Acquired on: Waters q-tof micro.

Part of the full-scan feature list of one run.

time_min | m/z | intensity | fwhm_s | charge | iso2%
4.92 | 768.835 | 1.3e4 | 2 | - | -
4.93 | 790.550 | 5.0e4 | 7 | 1 | -
4.94 | 862.634 | 1.3e4 | 5 | 1 | -
4.95 | 718.540 | 6.5e5 | 3 | 1 | 11
4.95 | 748.587 | 2.1e5 | 3 | 1 | 11
4.95 | 822.638 | 5.6e4 | 4 | 1 | 27
4.95 | 577.521 | 5.2e4 | 3 | 1 | 10
4.96 | 796.623 | 3.4e5 | 3 | 1 | 16
4.96 | 740.523 | 2.1e4 | 4 | 1 | 13
4.96 | 744.556 | 7.3e5 | 4 | 1 | 11
4.96 | 603.536 | 4.2e4 | 4 | 1 | -
4.97 | 766.540 | 3.0e4 | 4 | 1 | -
4.99 | 776.564 | 2.1e5 | 2 | 1 | -
4.99 | 836.618 | 7.8e4 | 2 | 1 | -
4.99 | 798.543 | 1.3e4 | 2 | 1 | -
4.99 | 792.572 | 1.3e4 | 3 | - | -
5.00 | 770.597 | 1.9e5 | 2 | 1 | 14
5.01 | 778.574 | 1.6e5 | 2 | 1 | 13
5.01 | 794.603 | 7.1e4 | 3 | 1 | -
5.01 | 733.621 | 2.8e4 | 3 | 1 | 11
5.02 | 752.560 | 7.2e5 | 3 | 1 | 12
5.02 | 611.541 | 1.4e4 | 3 | 1 | 7
5.03 | 812.618 | 8.0e5 | 3 | 1 | 13
5.03 | 540.536 | 6.8e4 | 3 | 1 | 7
5.03 | 834.601 | 2.4e4 | 4 | 1 | -
5.03 | 782.573 | 1.5e4 | 6 | - | -
5.04 | 774.602 | 7.0e5 | 5 | 1 | 13
5.04 | 718.570 | 4.3e5 | 2 | 1 | -
5.04 | 740.551 | 1.8e4 | 3 | 1 | -
5.05 | 745.575 | 1.4e5 | 3 | - | -
5.05 | 748.590 | 3.5e5 | 3 | 1 | 11
5.05 | 838.633 | 1.9e5 | 6 | 1 | 17
5.06 | 800.618 | 3.0e5 | 3 | 1 | 14
5.06 | 824.621 | 1.7e4 | 3 | 1 | -
5.06 | 726.545 | 5.5e4 | 2 | 1 | 15
5.06 | 820.590 | 1.7e4 | 2 | 1 | -
5.07 | 797.596 | 2.6e4 | 2 | - | -
5.08 | 756.557 | 1.5e4 | 2 | - | -
5.09 | 784.564 | 1.5e4 | 3 | 1 | -
5.10 | 822.638 | 9.5e4 | 3 | 1 | 18
5.10 | 768.588 | 8.8e4 | 6 | 1 | -
5.10 | 746.885 | 4.2e4 | 4 | - | -
5.10 | 747.046 | 1.6e4 | 4 | 1 | -
5.11 | 746.608 | 2.5e6 | 5 | 1 | 12
5.11 | 796.620 | 1.9e5 | 3 | 1 | -
5.11 | 754.576 | 4.8e4 | 3 | 1 | -
5.11 | 574.519 | 1.2e4 | 3 | 1 | 8
5.11 | 552.537 | 4.5e4 | 3 | 1 | 8
5.11 | 184.074 | 1.6e4 | 4 | 1 | -
5.11 | 784.622 | 1.6e4 | 3 | 1 | -
5.12 | 534.525 | 2.4e5 | 3 | 1 | 7
5.12 | 743.578 | 2.7e4 | 3 | - | -
5.12 | 720.592 | 2.2e6 | 3 | 1 | 10
5.12 | 720.864 | 3.2e4 | 2 | - | -
5.12 | 721.023 | 1.2e4 | 2 | 1 | -
5.12 | 794.573 | 9.9e4 | 3 | 1 | -
5.13 | 742.574 | 6.3e4 | 3 | - | -
5.14 | 772.622 | 1.9e5 | 6 | 1 | -
5.15 | 864.650 | 3.6e4 | 5 | 1 | 17
5.16 | 792.557 | 1.6e4 | 3 | 1 | -
5.16 | 770.573 | 2.1e5 | 3 | 1 | -
5.16 | 838.634 | 2.9e5 | 2 | 1 | 15
5.16 | 778.576 | 1.9e5 | 2 | 1 | 15
5.16 | 860.617 | 1.6e4 | 3 | 1 | 29
5.18 | 752.561 | 3.2e5 | 3 | 1 | -
5.18 | 774.540 | 2.0e4 | 2 | 1 | 17
5.18 | 890.666 | 1.3e4 | 3 | 1 | 23
5.18 | 797.603 | 3.4e4 | 3 | - | -
5.18 | 740.560 | 2.3e4 | 3 | 1 | -
5.18 | 782.573 | 1.7e4 | 3 | 1 | -
5.18 | 766.576 | 1.6e4 | 3 | 1 | -
5.20 | 758.574 | 3.9e4 | 5 | 1 | -
5.20 | 706.542 | 1.2e4 | 3 | 1 | 15
5.20 | 812.618 | 1.9e5 | 3 | 1 | -
5.20 | 728.560 | 5.2e4 | 5 | 1 | -
5.20 | 826.634 | 2.2e4 | 9 | 1 | 17
5.21 | 676.529 | 2.7e4 | 3 | 1 | 10
5.21 | 834.601 | 1.7e4 | 3 | 1 | -
5.21 | 702.545 | 3.4e5 | 3 | 1 | 11
5.21 | 732.558 | 1.0e5 | 3 | 1 | 16
5.21 | 724.527 | 3.0e4 | 3 | 1 | -
5.23 | 313.275 | 1.4e4 | 3 | - | -
5.23 | 584.526 | 1.2e4 | 3 | 1 | 9
5.23 | 549.489 | 1.2e4 | 2 | 1 | 11
5.23 | 589.481 | 2.0e4 | 2 | 1 | 8
5.24 | 311.259 | 1.4e4 | 3 | 1 | -
5.24 | 794.601 | 1.9e4 | 5 | 1 | -
5.24 | 615.498 | 1.3e4 | 3 | 1 | 8
5.25 | 780.591 | 2.7e4 | 3 | 1 | 27
5.26 | 798.635 | 3.7e4 | 3 | 1 | -
5.26 | 864.650 | 3.0e4 | 3 | 1 | 17
5.26 | 826.577 | 2.0e4 | 3 | 1 | 22
5.26 | 822.614 | 2.0e4 | 3 | 1 | 10
5.27 | 754.575 | 4.2e4 | 3 | 1 | 21
5.27 | 811.604 | 5.0e4 | 4 | - | -
5.28 | 734.606 | 3.9e4 | 4 | 1 | 14
5.28 | 705.562 | 1.2e4 | 6 | - | -
5.28 | 766.579 | 1.5e4 | 2 | 1 | -
5.29 | 818.570 | 2.2e4 | 3 | 1 | -
5.29 | 796.588 | 3.2e5 | 3 | 1 | 17
5.29 | 785.654 | 3.5e4 | 3 | 1 | 17
5.30 | 822.632 | 1.4e4 | 2 | - | -
5.30 | 814.634 | 6.3e5 | 4 | 1 | 13
5.31 | 762.603 | 2.1e6 | 3 | 1 | 12
5.31 | 784.585 | 5.7e4 | 3 | 1 | 12
5.31 | 762.884 | 3.2e4 | 1 | - | -
5.32 | 826.634 | 1.2e4 | 3 | 1 | -
5.34 | 788.619 | 3.0e6 | 6 | 1 | 13
5.34 | 770.572 | 1.3e5 | 3 | 1 | 16
5.34 | 811.668 | 8.9e4 | 4 | 1 | -
5.34 | 789.068 | 3.0e4 | 2 | - | -
5.34 | 788.904 | 6.7e4 | 5 | - | -
5.34 | 792.555 | 1.2e4 | 3 | - | -
5.35 | 810.601 | 1.1e5 | 7 | - | -
5.35 | 759.639 | 3.6e4 | 3 | - | -
5.35 | 826.575 | 1.8e4 | 5 | 1 | -
5.37 | 778.576 | 2.2e4 | 3 | 1 | -
5.37 | 878.592 | 1.2e4 | 5 | 1 | -
5.37 | 760.623 | 7.0e4 | 4 | - | -
5.37 | 824.652 | 4.3e4 | 3 | 1 | 18
5.37 | 785.652 | 3.5e4 | 3 | 1 | 25
5.38 | 798.638 | 1.3e5 | 3 | 1 | 16
5.38 | 836.614 | 3.6e4 | 4 | 1 | -
5.38 | 820.619 | 1.3e4 | 3 | 1 | -
5.39 | 840.649 | 8.1e4 | 8 | 1 | 17
5.39 | 734.606 | 7.9e4 | 3 | 1 | 12
5.39 | 822.626 | 3.1e4 | 2 | 1 | -
5.40 | 761.625 | 3.2e4 | 5 | - | -
5.40 | 862.629 | 1.1e4 | 4 | 1 | -
5.40 | 782.603 | 1.2e4 | 4 | 1 | -
5.41 | 822.607 | 2.8e4 | 3 | - | -
5.42 | 823.607 | 1.4e4 | 2 | 1 | -
5.43 | 780.591 | 3.7e4 | 3 | 1 | -
5.43 | 772.587 | 6.9e4 | 3 | 1 | 23
5.43 | 754.575 | 1.2e5 | 2 | 1 | 15
5.43 | 848.652 | 2.6e4 | 2 | 1 | 29
5.45 | 742.538 | 6.6e4 | 4 | 1 | 13
5.45 | 720.825 | 1.2e4 | 2 | - | -
5.46 | 720.555 | 1.6e6 | 3 | 1 | 10
5.46 | 579.536 | 1.3e5 | 3 | 1 | 9
5.48 | 746.571 | 9.6e5 | 3 | 1 | 11
5.48 | 605.552 | 5.9e4 | 3 | 1 | 10
5.48 | 824.649 | 5.1e4 | 6 | 1 | 17
5.48 | 866.664 | 3.6e4 | 9 | 1 | 18
5.48 | 776.616 | 3.1e4 | 5 | 1 | -
5.49 | 768.553 | 5.0e4 | 3 | 1 | -
5.49 | 419.353 | 1.2e4 | 2 | 1 | 8
5.49 | 475.415 | 2.3e4 | 2 | 1 | 7
5.49 | 548.506 | 1.3e4 | 2 | 1 | 11
5.50 | 804.590 | 1.6e4 | 3 | 1 | -
5.50 | 787.667 | 2.4e4 | 3 | 1 | -
5.51 | 785.653 | 1.8e4 | 3 | 1 | -
5.52 | 798.629 | 5.1e4 | 3 | - | -
5.52 | 756.590 | 1.5e4 | 3 | 1 | -
5.54 | 780.590 | 1.3e5 | 3 | 1 | 17
5.54 | 802.632 | 1.1e5 | 5 | 1 | 17
5.54 | 828.647 | 4.3e4 | 4 | 1 | 22
5.54 | 813.682 | 2.4e4 | 4 | 1 | 16
5.55 | 761.651 | 1.2e4 | 3 | 1 | -
5.55 | 799.668 | 1.0e5 | 2 | - | -
5.55 | 821.651 | 2.2e4 | 2 | - | -
5.56 | 862.629 | 1.5e4 | 3 | 1 | -
5.56 | 840.647 | 8.1e4 | 3 | 1 | 17
5.56 | 772.607 | 6.2e4 | 4 | 1 | -
5.57 | 776.620 | 4.4e4 | 3 | 1 | 14
5.58 | 754.574 | 1.3e4 | 2 | 1 | -
5.59 | 850.666 | 2.5e4 | 3 | 1 | 20
5.59 | 773.647 | 1.4e4 | 2 | - | -
5.61 | 824.649 | 5.8e4 | 3 | 1 | -
5.61 | 796.619 | 3.8e4 | 6 | 1 | -
5.61 | 812.594 | 1.1e4 | 6 | - | -
5.62 | 775.640 | 1.4e5 | 5 | 1 | -
5.62 | 782.603 | 2.0e4 | 3 | 1 | 16
5.63 | 748.621 | 8.4e5 | 3 | 1 | 11
5.63 | 770.603 | 9.3e4 | 3 | 1 | -
5.63 | 786.582 | 2.5e4 | 4 | 1 | -
5.64 | 774.637 | 3.0e5 | 5 | - | -
5.67 | 806.606 | 1.2e4 | 3 | 1 | 22
5.68 | 780.589 | 2.8e4 | 3 | 1 | -
5.69 | 798.601 | 5.8e4 | 3 | 1 | -
5.69 | 683.500 | 1.8e4 | 2 | 1 | 22
5.69 | 662.572 | 1.6e4 | 2 | 1 | 12
5.69 | 800.651 | 6.2e4 | 4 | 1 | -
5.69 | 667.526 | 2.9e4 | 2 | 1 | -
5.71 | 730.574 | 5.0e4 | 5 | 1 | -
5.71 | 760.586 | 1.7e4 | 6 | 1 | -
5.72 | 704.560 | 2.0e4 | 3 | 1 | 14
5.72 | 659.501 | 1.9e4 | 5 | - | -
5.73 | 643.528 | 3.9e4 | 4 | 1 | 13
5.73 | 340.294 | 1.2e4 | 3 | - | -
5.73 | 633.486 | 4.2e4 | 4 | 1 | 18
5.73 | 591.497 | 3.7e4 | 2 | 1 | 8
5.73 | 892.679 | 2.6e4 | 3 | 1 | 19
5.73 | 551.504 | 2.1e4 | 2 | 1 | 10
5.73 | 586.541 | 1.6e4 | 2 | 1 | 12
5.73 | 640.586 | 1.3e4 | 4 | 1 | 9
5.73 | 595.530 | 1.2e4 | 4 | 1 | 11
5.73 | 802.677 | 1.2e4 | 3 | 1 | -
5.74 | 617.512 | 9.9e4 | 4 | 1 | -
5.74 | 313.274 | 7.1e4 | 3 | 1 | 3
5.74 | 612.557 | 6.4e4 | 4 | 1 | 14
5.74 | 577.520 | 3.9e4 | 3 | 1 | 11
5.74 | 638.572 | 3.2e4 | 4 | 1 | -
5.74 | 607.470 | 1.3e4 | 3 | 1 | 14
5.74 | 603.535 | 1.2e4 | 5 | 1 | 18
5.74 | 339.290 | 5.2e4 | 4 | 1 | -
5.76 | 816.650 | 3.0e5 | 4 | 1 | 15
5.76 | 826.669 | 3.4e4 | 2 | 1 | 17
5.76 | 756.590 | 1.4e4 | 9 | 1 | 26
5.77 | 842.664 | 1.5e5 | 4 | 1 | 15
5.77 | 838.632 | 4.7e4 | 2 | 1 | 16
5.77 | 864.646 | 2.3e4 | 3 | 1 | -
5.77 | 732.589 | 1.2e4 | 6 | 1 | -
5.78 | 851.643 | 2.7e4 | 4 | 1 | 23
5.80 | 813.685 | 1.8e6 | 3 | 1 | 14
5.80 | 835.667 | 1.7e5 | 4 | 1 | 15
5.80 | 813.974 | 2.4e4 | 2 | 1 | -
5.81 | 790.633 | 1.6e5 | 3 | 1 | 14
5.81 | 903.655 | 1.4e4 | 4 | 1 | 18
5.82 | 812.615 | 1.7e4 | 3 | - | -
5.82 | 839.695 | 1.5e4 | 4 | 1 | 16
5.85 | 787.668 | 3.1e5 | 3 | 1 | 15
5.85 | 809.650 | 6.2e4 | 3 | 1 | 17
5.85 | 868.680 | 3.6e4 | 7 | 1 | 18
5.86 | 826.663 | 2.3e4 | 4 | - | -
5.86 | 894.695 | 1.3e4 | 4 | 1 | -
5.86 | 850.639 | 1.7e4 | 3 | - | -
5.87 | 628.603 | 2.7e4 | 3 | 1 | 10
5.87 | 646.613 | 1.4e4 | 3 | 1 | -
5.87 | 668.596 | 2.3e4 | 3 | 1 | 12
5.87 | 684.570 | 1.3e4 | 3 | 1 | 19
5.90 | 800.618 | 2.3e4 | 3 | 1 | 16
5.90 | 876.685 | 1.6e4 | 2 | 1 | 23
5.92 | 782.606 | 2.0e4 | 3 | 1 | 21
5.92 | 848.639 | 1.9e4 | 3 | 1 | -
5.92 | 832.664 | 6.2e4 | 2 | 1 | 16
5.92 | 810.682 | 4.5e4 | 2 | 1 | 16
5.92 | 774.602 | 1.6e4 | 4 | 1 | -
5.93 | 792.671 | 2.1e4 | 2 | 1 | 14
5.94 | 748.586 | 2.1e4 | 3 | 1 | 13
5.94 | 852.682 | 1.1e4 | 3 | 1 | -
5.97 | 815.701 | 2.2e5 | 3 | 1 | 15
5.97 | 837.683 | 4.4e4 | 2 | 1 | 17
5.98 | 806.650 | 2.2e4 | 3 | 1 | 25
5.98 | 784.665 | 1.8e4 | 3 | 1 | 15
5.99 | 813.686 | 3.6e4 | 3 | - | -
5.99 | 800.633 | 1.2e4 | 2 | - | -
5.99 | 628.604 | 1.2e4 | 2 | 1 | -
6.00 | 668.597 | 1.5e4 | 3 | 1 | 14
6.02 | 789.685 | 3.2e4 | 3 | 1 | 16
6.02 | 827.699 | 2.3e4 | 3 | 1 | -
6.07 | 852.685 | 3.8e4 | 3 | 1 | 21
6.08 | 801.685 | 1.2e5 | 3 | - | -
6.09 | 802.677 | 1.1e5 | 5 | 1 | 11
6.09 | 823.672 | 2.1e4 | 3 | 1 | 21
6.10 | 776.654 | 5.4e4 | 2 | 1 | 15
6.10 | 822.675 | 2.0e4 | 2 | - | -
6.10 | 647.460 | 9.2e5 | 2 | 1 | 10
6.15 | 603.533 | 1.1e4 | 3 | 1 | -
6.16 | 920.710 | 1.6e4 | 3 | 1 | 25
6.16 | 577.518 | 1.4e4 | 2 | 1 | -
6.19 | 844.679 | 9.2e4 | 4 | 1 | 17
6.19 | 870.694 | 1.1e5 | 3 | 1 | 17
6.20 | 892.676 | 1.4e4 | 3 | 1 | -
6.20 | 645.543 | 2.5e4 | 4 | 1 | -
6.20 | 661.517 | 1.9e4 | 4 | 1 | 19
6.21 | 619.527 | 2.4e4 | 2 | 1 | 9
6.21 | 635.501 | 1.7e4 | 2 | 1 | 18
6.21 | 640.588 | 1.5e4 | 4 | 1 | 21
6.21 | 896.710 | 2.2e4 | 4 | 1 | 19
6.24 | 856.620 | 3.1e4 | 4 | - | -
6.24 | 841.721 | 2.8e4 | 1 | 1 | 24
6.24 | 876.715 | 1.4e4 | 5 | 1 | -
6.25 | 818.664 | 2.1e6 | 3 | 1 | 14
6.25 | 818.954 | 3.5e4 | 2 | - | -
6.25 | 841.147 | 1.2e4 | 3 | 1 | -
6.25 | 819.122 | 1.2e4 | 2 | - | -
6.25 | 840.645 | 1.9e5 | 4 | 1 | 14
6.26 | 908.633 | 3.0e4 | 4 | 1 | 19
6.26 | 857.623 | 1.5e4 | 4 | 1 | -
6.29 | 815.700 | 6.5e5 | 2 | 1 | 15
6.29 | 837.682 | 9.8e4 | 3 | 1 | 17
6.29 | 905.672 | 1.3e4 | 3 | 1 | -
6.29 | 853.657 | 1.2e4 | 3 | 1 | 24
6.30 | 630.618 | 1.5e5 | 2 | 1 | 11
6.30 | 648.629 | 7.8e4 | 2 | 1 | 12
6.31 | 670.611 | 6.1e4 | 3 | 1 | 13
6.31 | 706.682 | 3.0e4 | 3 | 1 | 13
6.31 | 686.585 | 2.5e4 | 3 | 1 | 17
6.32 | 828.650 | 1.7e4 | 3 | 1 | 15
6.35 | 644.594 | 2.0e4 | 3 | 1 | 13
6.35 | 604.602 | 2.1e4 | 2 | 1 | 13
6.35 | 622.613 | 1.2e4 | 2 | 1 | 10
6.37 | 802.633 | 1.2e4 | 3 | 1 | 15
6.41 | 834.680 | 4.7e4 | 3 | 1 | 18
6.41 | 812.697 | 3.9e4 | 2 | 1 | 15
6.41 | 794.688 | 1.8e4 | 3 | 1 | 18
6.41 | 850.654 | 1.5e4 | 3 | 1 | 29
6.45 | 650.644 | 6.6e4 | 2 | 1 | 12
6.45 | 817.717 | 4.1e4 | 2 | 1 | 15
6.45 | 672.627 | 4.0e4 | 3 | 1 | 15
6.45 | 708.698 | 1.6e4 | 2 | 1 | 14
6.46 | 688.601 | 1.8e4 | 3 | 1 | -
6.50 | 829.716 | 1.7e4 | 3 | - | -
6.50 | 624.629 | 1.2e4 | 2 | 1 | 12
6.51 | 830.704 | 2.5e4 | 4 | 1 | 15
6.51 | 804.684 | 2.2e4 | 3 | 1 | 16
6.58 | 872.711 | 6.5e4 | 6 | 1 | 17
6.59 | 898.727 | 5.2e4 | 3 | 1 | 19
6.62 | 922.726 | 1.2e4 | 2 | 1 | -
6.64 | 846.695 | 5.2e4 | 3 | 1 | 18
6.68 | 976.774 | 1.8e4 | 3 | 1 | 20
6.70 | 843.730 | 1.7e4 | 3 | 1 | 22
6.75 | 1002.788 | 2.3e4 | 6 | 1 | -
6.75 | 830.664 | 1.8e4 | 2 | 1 | 15
6.75 | 1028.804 | 1.7e4 | 3 | 1 | 28
6.76 | 632.634 | 9.1e4 | 2 | 1 | 12
6.76 | 672.626 | 6.3e4 | 3 | 1 | 11
6.76 | 650.644 | 5.3e4 | 3 | 1 | 12
6.76 | 708.697 | 3.1e4 | 3 | 1 | 13
6.76 | 688.601 | 2.5e4 | 3 | 1 | 18
6.85 | 719.559 | 1.3e5 | 4 | 1 | 19
6.85 | 726.660 | 1.1e5 | 3 | 1 | 13
6.85 | 739.656 | 4.7e4 | 3 | 1 | 15
6.85 | 725.641 | 1.8e4 | 3 | - | -
6.85 | 698.630 | 1.6e6 | 2 | 1 | 11
6.85 | 703.585 | 1.8e5 | 3 | 1 | 11
6.85 | 467.410 | 1.1e5 | 2 | 1 | 6
6.90 | 652.660 | 3.5e4 | 3 | 1 | 12
6.90 | 674.641 | 1.8e4 | 2 | 1 | 15
6.90 | 882.733 | 1.2e4 | 3 | 1 | 19
6.95 | 926.758 | 3.4e4 | 3 | 1 | 19
6.99 | 978.790 | 1.6e4 | 3 | 1 | 20
7.00 | 874.727 | 6.5e4 | 2 | 1 | 17
7.00 | 900.742 | 5.1e4 | 6 | 1 | 19
7.01 | 1004.804 | 2.8e4 | 4 | 1 | 23
7.02 | 1030.820 | 2.4e4 | 3 | 1 | 25
7.05 | 764.676 | 1.9e4 | 5 | 1 | -
7.06 | 743.617 | 1.6e4 | 4 | 1 | 16
7.06 | 785.605 | 1.3e4 | 5 | - | -
7.06 | 738.660 | 3.2e4 | 3 | 1 | 21
7.06 | 759.590 | 1.9e4 | 4 | 1 | 23
7.11 | 850.708 | 1.6e4 | 2 | 1 | 20
7.11 | 871.638 | 1.5e4 | 2 | 1 | 32
7.11 | 855.664 | 1.3e4 | 2 | 1 | 24
7.21 | 901.649 | 3.7e4 | 2 | 1 | 27
7.21 | 880.719 | 1.1e5 | 2 | 1 | 22
7.21 | 885.674 | 8.2e4 | 2 | 1 | 22
7.21 | 921.746 | 5.5e4 | 2 | 1 | 31
7.21 | 863.692 | 5.1e4 | 2 | 1 | 25
7.21 | 197.082 | 4.7e4 | 2 | 1 | 2
7.21 | 908.746 | 4.6e4 | 2 | 1 | 20
7.21 | 907.730 | 2.0e4 | 2 | - | -
7.24 | 367.337 | 4.1e4 | 2 | 1 | 7
7.28 | 928.774 | 6.8e4 | 3 | 1 | 22
7.28 | 954.789 | 6.4e4 | 3 | 1 | 22
7.28 | 854.679 | 2.6e4 | 3 | 1 | 23
7.28 | 980.804 | 2.6e4 | 5 | 1 | 22
7.28 | 832.697 | 1.7e5 | 2 | 1 | 21
7.29 | 894.620 | 1.3e4 | 3 | 1 | 67
7.29 | 870.653 | 1.6e4 | 2 | 1 | 28
7.29 | 1006.820 | 2.4e4 | 4 | 1 | 24
7.32 | 1032.837 | 1.8e4 | 4 | 1 | 31
7.33 | 902.759 | 3.4e4 | 3 | 1 | 20
7.38 | 792.708 | 2.0e4 | 6 | 1 | -
7.38 | 787.622 | 1.9e4 | 3 | 1 | 25
7.38 | 771.648 | 1.8e4 | 3 | 1 | 16
7.39 | 766.693 | 4.5e4 | 3 | 1 | 22
7.40 | 740.678 | 1.8e4 | 3 | 1 | 14
7.43 | 942.788 | 1.5e4 | 3 | 1 | -
7.43 | 968.804 | 1.3e4 | 3 | - | -
7.45 | 575.504 | 1.7e4 | 6 | 1 | -
7.46 | 920.772 | 1.7e4 | 8 | 1 | -
7.47 | 894.756 | 1.9e4 | 3 | 1 | -
7.50 | 947.788 | 1.1e4 | 6 | - | -
7.51 | 946.786 | 1.6e4 | 5 | - | -
7.56 | 1008.835 | 1.4e4 | 3 | 1 | 23
7.57 | 982.819 | 4.4e4 | 3 | 1 | 22
7.57 | 956.804 | 5.0e4 | 2 | 1 | 21
7.57 | 846.715 | 1.5e4 | 2 | 1 | 24
7.61 | 1155.080 | 6.3e4 | 3 | 1 | 39
7.61 | 937.873 | 1.6e4 | 3 | 1 | -
7.61 | 369.353 | 1.3e6 | 3 | 1 | 4
7.61 | 1160.035 | 6.8e4 | 3 | 1 | 35
7.61 | 586.556 | 6.3e4 | 3 | 1 | 10
7.61 | 1138.054 | 2.9e4 | 3 | 1 | 34
7.61 | 243.211 | 2.5e4 | 3 | 1 | -
7.61 | 591.513 | 2.4e4 | 3 | 1 | 9
7.61 | 189.164 | 1.7e4 | 3 | 1 | -
7.61 | 287.274 | 1.3e4 | 3 | 1 | 3
7.61 | 219.212 | 1.3e4 | 3 | 1 | -
7.61 | 161.133 | 4.5e4 | 3 | 1 | -
7.61 | 147.117 | 2.7e4 | 3 | 1 | -
7.61 | 135.118 | 2.4e4 | 3 | 1 | -
7.61 | 175.149 | 2.1e4 | 3 | 1 | -
7.61 | 149.133 | 2.1e4 | 3 | 1 | -
7.61 | 233.227 | 1.6e4 | 3 | 1 | -
7.61 | 257.227 | 1.6e4 | 3 | 1 | -
7.61 | 203.180 | 1.6e4 | 3 | 1 | -
7.61 | 259.243 | 1.6e4 | 3 | 1 | -
